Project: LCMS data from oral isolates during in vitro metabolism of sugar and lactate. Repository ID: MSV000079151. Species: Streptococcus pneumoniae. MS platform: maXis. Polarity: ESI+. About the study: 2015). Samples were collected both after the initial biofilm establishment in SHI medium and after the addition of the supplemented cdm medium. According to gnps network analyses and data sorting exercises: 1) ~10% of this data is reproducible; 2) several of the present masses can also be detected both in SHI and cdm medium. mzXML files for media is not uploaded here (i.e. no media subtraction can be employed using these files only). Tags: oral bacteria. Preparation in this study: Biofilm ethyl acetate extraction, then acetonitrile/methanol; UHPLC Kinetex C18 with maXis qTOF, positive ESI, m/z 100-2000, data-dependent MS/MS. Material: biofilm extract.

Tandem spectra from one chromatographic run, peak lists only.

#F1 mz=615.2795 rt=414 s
133.084	19
135.001	17
149.042	17
202.023	15
243.113	17
248.115	15
251.117	30
278.133	17
279.113	17
281.201	14
299.136	24
343.126	35
369.161	16
402.942	15
403.178	15
418.157	15
440.993	16
450.202	18
495.207	17
496.196	18
568.231	23
583.254	100
584.260	64
585.253	17
586.202	17
613.213	19
613.245	22
615.278	53

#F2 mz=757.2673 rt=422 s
198.113	12
305.117	15
309.114	14
318.179	13
325.109	18
326.127	25
337.268	13
357.211	13
389.069	15
396.175	14
397.139	13
402.185	24
431.185	14
458.244	12
496.421	13
501.070	13
543.051	13
569.237	13
569.779	15
583.256	100
584.258	23
585.256	14
593.236	13
611.258	16
639.938	16
656.945	12
736.941	13
757.275	54

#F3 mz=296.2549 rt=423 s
111.113	8
123.079	9
131.959	7
146.064	11
158.027	10
163.030	8
169.100	7
179.966	12
184.030	11
186.922	8
201.130	8
207.104	8
214.035	9
214.915	8
221.933	8
234.907	8
247.245	10
253.071	12
253.157	8
257.248	19
258.066	10
261.151	7
265.251	12
266.251	10
273.097	7
275.256	9
294.138	8
296.257	100

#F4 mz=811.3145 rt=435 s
184.076	3
273.097	3
374.942	3
394.158	3
405.275	3
409.167	16
421.998	3
424.139	3
424.184	4
425.135	100
426.138	29
427.138	15
495.202	3
522.518	3
572.976	3
590.578	5
596.912	4
605.239	5
622.002	3
644.174	3
645.468	3
660.516	3
661.176	3
707.669	3
721.993	3
753.571	3
761.959	3
783.250	3

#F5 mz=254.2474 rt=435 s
101.057	11
101.078	12
121.068	12
133.103	10
149.030	11
150.135	11
159.115	11
165.021	8
171.050	10
172.024	8
178.019	10
180.096	10
184.052	11
193.120	11
194.938	7
219.066	8
221.068	9
222.033	8
222.069	11
224.078	10
224.108	8
230.952	7
231.074	11
233.223	14
233.969	9
237.130	11
251.121	10
254.245	100

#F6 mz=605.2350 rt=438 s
99.986	12
145.012	13
194.078	14
230.904	12
252.114	13
261.032	12
269.012	15
296.111	11
343.127	14
355.137	12
365.121	17
379.410	12
393.215	12
394.178	13
395.083	12
395.213	14
409.182	14
415.089	13
440.722	14
493.150	12
535.177	12
553.583	12
559.179	13
583.254	20
584.271	17
587.227	22
602.238	13
605.235	100

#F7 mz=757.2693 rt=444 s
253.135	10
254.127	9
283.080	9
287.141	9
287.170	9
297.123	53
298.124	23
323.143	12
336.104	9
339.080	11
347.138	11
363.126	9
374.153	9
441.129	23
442.137	10
466.228	9
471.141	22
472.148	19
502.158	9
534.261	12
552.226	9
583.255	100
583.428	10
583.668	10
584.249	34
593.882	10
619.572	10
660.189	9

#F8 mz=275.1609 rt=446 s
107.966	15
145.001	15
149.135	13
156.134	13
158.928	12
167.075	10
173.996	12
180.952	16
183.995	14
194.930	10
210.974	14
219.131	11
230.122	15
232.118	14
233.144	10
234.075	13
235.081	13
235.125	15
235.154	12
247.170	11
253.974	13
254.063	15
255.155	13
255.254	18
259.065	15
271.236	15
273.143	13
275.162	100

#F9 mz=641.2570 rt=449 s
177.081	32
220.997	39
282.083	37
283.127	35
287.163	39
298.135	32
305.086	32
307.245	36
309.123	54
309.958	34
313.121	32
319.145	100
324.105	43
344.248	31
352.091	49
406.221	35
432.182	38
461.398	34
516.951	35
536.485	41
548.491	35
563.224	44
566.250	31
581.237	34
630.244	32
631.303	34
639.178	31
641.253	38

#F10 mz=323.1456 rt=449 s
105.070	9
123.117	9
145.125	8
162.134	7
164.117	8
165.080	9
166.952	7
173.015	7
190.087	9
209.036	8
215.134	9
226.119	7
228.136	7
233.151	7
240.149	11
242.105	8
257.108	9
263.194	9
265.025	8
268.072	7
275.239	8
279.030	8
285.276	12
295.099	10
302.969	9
313.218	12
321.242	8
323.146	100

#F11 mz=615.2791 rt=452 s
109.063	12
163.086	12
294.077	14
297.222	12
320.954	15
324.924	12
347.138	12
368.168	12
415.134	12
415.188	14
423.074	13
494.153	13
495.208	14
495.269	12
503.604	12
523.237	20
536.212	12
553.205	55
554.210	13
558.014	17
568.220	20
569.245	15
581.223	13
582.241	13
583.253	100
584.259	49
606.862	13
613.267	20

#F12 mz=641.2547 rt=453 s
121.955	50
148.075	48
198.071	56
215.119	57
269.126	48
287.144	45
304.193	45
313.126	49
337.268	100
386.162	45
419.455	50
430.169	49
441.303	61
449.970	61
454.180	48
489.946	49
490.100	49
491.192	51
500.972	48
506.717	53
508.210	54
550.077	65
555.035	52
568.170	46
581.243	69
609.177	45
609.232	78
641.247	80

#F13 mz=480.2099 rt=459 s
124.080	11
133.087	11
152.071	42
192.056	12
194.082	46
213.084	13
224.111	16
225.977	11
227.126	11
269.126	18
270.109	16
270.136	12
273.117	11
280.088	13
287.137	43
299.138	100
300.142	17
323.942	12
324.924	11
339.252	11
350.085	13
386.115	11
405.992	12
418.152	11
424.127	13
427.079	11
434.813	13
480.213	24

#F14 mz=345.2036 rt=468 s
107.085	11
130.161	9
150.089	10
156.951	9
160.943	11
163.127	9
175.148	11
193.964	9
194.960	9
201.159	11
205.084	11
233.114	10
242.967	9
249.154	9
253.017	12
268.966	13
271.046	9
289.004	14
300.884	9
303.200	12
305.048	10
310.978	11
319.978	12
327.155	10
331.692	12
334.111	13
343.224	14
345.204	100

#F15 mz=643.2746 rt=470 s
178.088	44
224.132	41
233.050	38
279.110	100
281.098	40
295.105	45
297.125	64
299.105	50
313.169	38
325.071	38
325.218	40
339.205	43
341.922	42
345.143	44
375.270	39
417.192	42
420.206	51
425.920	40
435.100	41
458.184	44
460.197	39
461.051	44
576.636	48
584.861	41
595.206	40
621.521	46
641.253	41
643.282	91

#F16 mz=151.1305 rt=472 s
120.081	9
121.086	2
134.097	23
135.105	100
136.107	17
151.130	20

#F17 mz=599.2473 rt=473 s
152.992	12
172.111	12
233.053	12
271.108	13
273.125	13
274.121	17
285.187	25
297.122	12
318.154	11
392.134	16
400.159	13
416.152	13
418.167	21
479.715	15
495.221	15
497.207	11
498.223	22
507.200	17
511.189	13
521.136	12
525.206	12
551.200	12
555.262	15
561.615	14
581.244	26
583.241	18
584.252	14
599.250	100

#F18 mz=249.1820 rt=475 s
109.065	9
121.060	11
133.098	10
134.941	9
156.941	7
162.091	11
170.015	8
178.907	10
180.995	11
187.018	13
188.925	8
193.020	6
207.127	13
210.047	11
231.055	12
247.129	8
249.183	100

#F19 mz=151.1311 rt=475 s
94.066	2
105.070	3
106.064	2
107.068	3
110.979	3
119.072	3
120.081	16
121.081	2
122.099	3
133.048	2
134.096	33
134.964	2
134.983	2
135.104	100
136.109	13
136.946	2
146.026	2
148.111	2
149.119	3
151.131	21

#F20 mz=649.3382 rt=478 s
185.126	12
245.062	12
245.121	15
251.096	15
309.009	14
324.981	19
328.103	12
335.217	11
338.113	12
365.115	13
368.149	11
383.071	14
389.030	12
410.169	12
418.213	14
424.209	15
426.039	15
461.086	15
487.285	16
490.969	12
519.184	13
548.990	12
577.124	12
597.223	12
630.234	16
646.026	12
647.270	12
649.339	100

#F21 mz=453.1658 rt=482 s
119.017	8
123.039	8
151.078	9
172.113	8
191.992	9
246.919	8
280.027	8
280.154	8
283.030	8
295.197	8
298.045	10
300.038	8
301.101	9
313.080	10
320.679	8
321.146	9
331.134	10
337.020	8
341.234	15
341.933	11
355.261	8
358.996	8
363.998	11
367.019	8
369.234	8
375.212	8
450.269	8
453.165	100

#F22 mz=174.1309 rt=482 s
116.989	8
118.066	9
120.062	7
125.107	6
132.002	8
132.087	10
135.001	11
141.980	6
145.080	7
146.996	8
150.011	6
153.013	6
174.131	100

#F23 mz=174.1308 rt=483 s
92.900	7
106.990	11
115.007	10
116.989	12
118.064	12
120.964	10
123.035	12
128.984	24
130.075	12
132.005	10
132.084	13
135.015	15
136.939	12
146.100	11
150.008	11
155.027	9
159.098	11
174.130	100

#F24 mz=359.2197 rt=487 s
123.105	5
153.007	6
163.073	6
168.958	5
182.990	6
185.117	6
187.110	7
197.123	6
229.108	5
230.064	6
230.892	7
237.105	9
241.932	6
243.072	5
243.923	5
273.825	6
278.926	6
296.982	6
313.014	6
317.058	5
321.724	6
327.083	7
330.114	5
331.073	5
332.889	6
337.071	8
357.195	23
359.219	100

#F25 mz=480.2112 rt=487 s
96.079	13
146.953	11
149.081	12
152.069	27
194.078	21
207.104	10
223.117	11
227.115	34
228.112	10
238.142	12
239.116	12
287.139	62
288.147	23
289.136	14
298.991	11
299.140	100
300.139	21
301.141	15
304.131	13
323.143	10
333.136	10
391.137	10
403.194	10
413.185	11
435.839	13
462.193	17
463.113	14
480.215	96

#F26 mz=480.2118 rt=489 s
152.070	32
166.078	18
188.072	10
194.079	20
227.115	11
238.107	16
244.094	11
266.215	9
283.105	10
284.106	15
287.138	27
287.176	11
288.143	18
295.978	9
297.122	9
299.137	86
300.138	15
301.130	11
305.124	9
333.114	11
333.146	15
334.164	9
392.157	14
432.151	9
437.927	10
441.294	11
465.184	28
480.212	100

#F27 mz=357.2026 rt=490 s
98.098	11
139.066	7
167.063	8
174.093	12
184.174	7
199.098	9
205.095	7
241.199	8
243.051	7
245.093	9
248.994	8
272.134	8
273.189	8
283.951	8
287.885	9
301.194	10
307.105	9
310.256	8
312.282	8
315.204	9
321.214	8
337.184	10
338.117	10
341.131	8
341.201	10
354.076	8
355.184	14
357.204	100

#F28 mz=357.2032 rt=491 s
107.083	8
121.030	9
132.087	9
135.080	8
138.008	8
146.081	8
153.128	8
167.062	8
171.990	8
179.072	9
185.071	12
201.051	8
218.984	12
219.933	8
227.135	8
272.023	9
286.125	12
299.198	11
302.104	9
329.005	9
329.991	10
333.111	9
337.129	8
338.131	9
347.090	9
355.179	17
355.224	10
357.204	100

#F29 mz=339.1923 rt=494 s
127.113	9
133.103	8
138.968	7
152.016	7
157.103	10
166.951	9
173.133	9
184.011	8
184.941	8
203.182	8
205.161	9
210.038	7
227.145	10
233.154	17
249.148	8
257.159	7
265.135	7
274.227	8
293.951	8
297.078	7
301.122	9
319.230	15
324.045	8
336.921	7
337.103	20
337.181	12
337.266	9
339.191	100

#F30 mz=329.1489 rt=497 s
135.017	25
149.016	22
199.086	37
210.097	31
211.086	39
226.108	25
227.118	42
236.064	26
239.078	27
240.970	29
241.135	25
252.103	28
253.093	27
254.103	32
256.091	27
261.131	25
267.109	22
271.106	34
284.132	40
285.123	39
285.193	29
286.134	57
292.962	26
300.935	23
301.154	80
327.193	25
327.229	33
329.148	100

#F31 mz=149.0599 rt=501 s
93.065	3
94.070	2
103.052	3
105.032	10
105.064	3
106.003	2
106.040	3
118.062	3
119.072	3
120.081	8
121.084	4
122.094	4
123.964	2
124.021	2
132.000	2
134.097	30
135.006	2
135.104	100
136.107	14
149.059	20

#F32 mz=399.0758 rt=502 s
101.964	14
105.034	13
117.956	15
129.074	12
131.003	12
149.062	32
160.991	24
179.002	37
197.012	21
229.961	13
243.945	16
259.077	14
262.013	16
267.049	24
279.172	12
335.119	14
339.875	13
342.250	13
347.001	13
354.125	12
359.226	16
368.225	16
371.087	19
377.001	12
378.020	14
389.097	17
397.253	16
399.073	100

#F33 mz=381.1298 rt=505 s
105.033	7
149.056	10
163.142	7
167.997	6
175.838	5
177.089	5
181.118	7
207.141	6
210.983	7
220.949	7
228.955	7
238.093	8
250.085	7
255.928	6
284.931	8
322.993	8
326.001	7
332.015	7
333.216	6
339.029	6
352.020	7
361.239	6
362.042	6
368.007	6
371.678	6
378.268	5
379.182	11
381.130	100

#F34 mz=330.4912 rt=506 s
105.068	11
106.035	10
127.043	13
135.006	15
149.059	100
161.057	13
163.150	27
164.056	12
165.008	17
165.978	12
199.086	20
221.032	13
228.106	14
245.003	17
272.085	15
282.237	14
286.192	14
287.170	12
287.200	10
288.233	12
291.068	11
291.962	16
295.044	9
309.093	11
315.198	11
328.192	11
328.233	11
328.326	11

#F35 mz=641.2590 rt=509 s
160.035	21
164.069	10
186.990	9
215.113	11
227.105	10
253.129	17
259.164	10
272.870	10
290.104	10
322.196	10
323.104	11
324.099	9
330.162	12
337.104	13
343.217	14
355.062	10
385.181	10
388.191	11
394.913	10
404.217	10
458.167	12
476.181	100
477.183	22
494.189	75
495.187	42
523.237	11
596.717	10
641.253	48

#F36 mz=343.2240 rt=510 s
149.057	7
158.932	6
163.076	12
187.113	7
189.048	6
205.007	6
210.948	6
212.962	7
214.980	7
242.926	6
242.970	10
262.949	10
265.148	10
266.075	8
283.170	7
285.926	6
287.109	7
299.005	7
303.191	6
304.082	6
307.988	7
326.300	14
327.312	5
328.337	6
328.965	5
341.117	7
341.210	36
343.222	100

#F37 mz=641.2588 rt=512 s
284.120	10
297.083	12
299.136	10
311.100	13
314.120	11
319.125	13
323.103	12
341.104	11
360.188	10
370.148	9
399.156	12
441.156	10
448.350	8
450.201	22
458.176	31
459.173	19
476.182	100
477.179	17
478.191	11
494.192	27
495.194	10
538.234	10
594.209	11
595.242	12
609.226	18
610.228	9
628.231	9
641.257	79

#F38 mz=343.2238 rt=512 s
114.061	8
132.940	8
149.064	10
163.076	9
178.953	9
181.105	10
203.182	10
212.953	7
221.077	8
234.106	11
239.095	11
239.237	6
245.075	14
256.008	11
258.060	9
270.168	7
277.923	8
290.077	7
300.176	8
303.198	11
308.299	8
313.204	10
313.662	12
323.208	7
332.229	10
341.208	23
341.253	11
343.224	100

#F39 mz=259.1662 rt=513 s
97.988	7
107.087	18
128.986	10
131.085	9
137.135	8
139.111	6
158.992	11
160.983	5
161.954	10
173.125	10
177.998	9
183.111	6
188.925	6
194.111	8
197.981	5
206.063	9
217.070	11
217.153	8
228.973	7
230.946	6
237.032	8
238.948	8
241.158	6
254.996	7
255.165	7
257.243	12
257.272	8
259.165	100

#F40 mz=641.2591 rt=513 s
253.131	15
323.103	16
330.168	9
337.268	17
341.116	9
343.126	22
353.130	9
355.129	16
376.173	10
382.148	10
386.119	10
390.150	9
396.908	10
398.155	11
413.169	13
449.183	14
458.172	30
464.313	9
476.179	100
477.189	27
494.189	24
504.229	11
509.265	14
563.235	10
574.368	12
581.240	13
602.013	11
641.258	77

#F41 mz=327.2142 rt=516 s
137.130	9
146.103	7
150.145	13
156.974	12
184.990	12
189.133	7
193.067	10
194.980	11
200.972	11
202.952	11
214.918	10
222.081	7
222.111	12
227.112	10
233.102	7
267.031	10
267.266	9
268.281	10
273.137	15
281.054	13
285.281	12
286.324	11
303.066	7
308.118	14
311.291	6
324.010	6
325.187	12
327.212	100

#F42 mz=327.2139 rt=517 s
93.951	9
128.986	7
151.147	7
161.006	7
172.118	8
179.147	10
205.084	6
208.090	10
209.117	8
221.029	11
222.119	8
226.915	7
228.958	10
229.123	7
248.009	11
267.268	7
270.106	8
273.147	6
282.120	6
283.103	6
285.187	7
285.277	7
288.142	10
311.133	7
311.291	7
325.181	14
325.219	8
327.214	100

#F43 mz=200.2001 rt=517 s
102.099	14
107.087	15
112.984	12
113.003	11
119.082	14
123.015	13
123.030	9
128.959	14
129.081	9
138.071	14
145.092	12
148.082	18
156.078	17
156.976	9
158.970	14
159.118	11
160.978	14
166.941	12
167.106	18
171.086	15
176.980	12
177.043	12
177.091	12
180.950	14
181.990	10
193.053	9
197.014	15
200.200	100

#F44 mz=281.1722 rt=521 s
109.011	8
124.022	7
131.083	7
133.084	10
133.103	10
149.021	7
150.023	6
153.071	8
156.090	9
157.083	7
163.152	8
167.144	7
169.098	9
171.073	6
191.087	10
206.077	11
211.115	8
220.178	10
222.179	7
224.039	11
233.075	7
240.103	7
256.002	11
257.025	22
258.002	9
262.113	7
265.205	6
281.173	100

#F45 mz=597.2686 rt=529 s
146.062	11
155.096	11
245.131	9
261.167	9
265.167	13
280.117	18
307.157	9
311.143	9
360.192	11
374.938	9
385.164	11
390.940	13
402.185	15
418.174	10
464.901	13
481.208	13
489.475	12
497.231	11
514.266	9
521.215	17
523.239	11
538.267	16
567.236	16
568.233	12
569.219	10
582.247	14
583.247	19
597.273	100

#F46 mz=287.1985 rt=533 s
123.114	32
129.068	33
145.101	52
149.132	54
159.118	29
160.993	39
185.133	33
191.180	29
195.124	28
198.901	30
201.163	31
210.010	30
211.145	34
214.175	37
223.028	35
226.172	33
226.954	28
227.187	35
233.091	96
234.084	36
239.967	29
244.074	34
267.206	32
269.224	30
274.111	29
274.138	36
285.284	32
287.197	100

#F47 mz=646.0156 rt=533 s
135.003	8
222.117	5
226.954	4
243.936	5
253.115	5
276.148	4
278.209	5
325.214	9
329.203	6
336.012	5
341.214	5
342.206	5
343.171	5
343.222	13
345.231	5
354.099	5
374.214	6
382.425	5
385.177	5
404.898	6
475.534	5
559.715	7
613.356	4
642.248	5
643.265	6
643.336	4
644.011	100
646.016	8

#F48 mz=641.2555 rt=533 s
135.001	70
166.091	93
183.116	86
263.162	82
273.176	69
279.815	86
309.233	76
311.702	76
316.141	89
321.261	80
323.183	80
326.232	92
329.203	77
331.290	70
344.230	89
355.129	87
358.204	76
370.148	83
415.905	100
430.182	77
445.174	80
500.001	93
550.007	82
572.648	70
587.970	70
595.867	75
603.048	92
617.291	79

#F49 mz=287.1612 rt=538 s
121.100	12
133.102	11
142.077	11
143.087	10
145.099	23
147.117	10
147.956	11
156.978	12
167.085	11
168.087	10
171.081	11
173.091	10
174.103	12
180.901	10
185.097	16
187.110	10
187.165	11
200.056	10
201.998	11
203.982	12
206.878	14
215.143	12
231.170	10
267.222	11
269.187	14
269.231	11
270.139	10
287.160	100

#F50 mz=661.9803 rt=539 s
121.100	12
242.114	9
252.963	10
271.226	9
301.215	11
323.197	11
327.216	10
341.209	11
343.223	100
343.348	9
344.226	25
345.234	25
357.907	9
373.229	12
391.153	10
392.157	11
425.164	10
506.986	10
528.686	12
546.744	13
571.001	9
572.452	11
602.052	14
634.257	9
643.729	16
644.043	9
659.360	9
659.978	17

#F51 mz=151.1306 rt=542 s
106.066	3
108.079	3
118.070	2
120.080	11
121.087	3
134.096	27
135.104	100
136.107	17
137.106	3
151.131	17
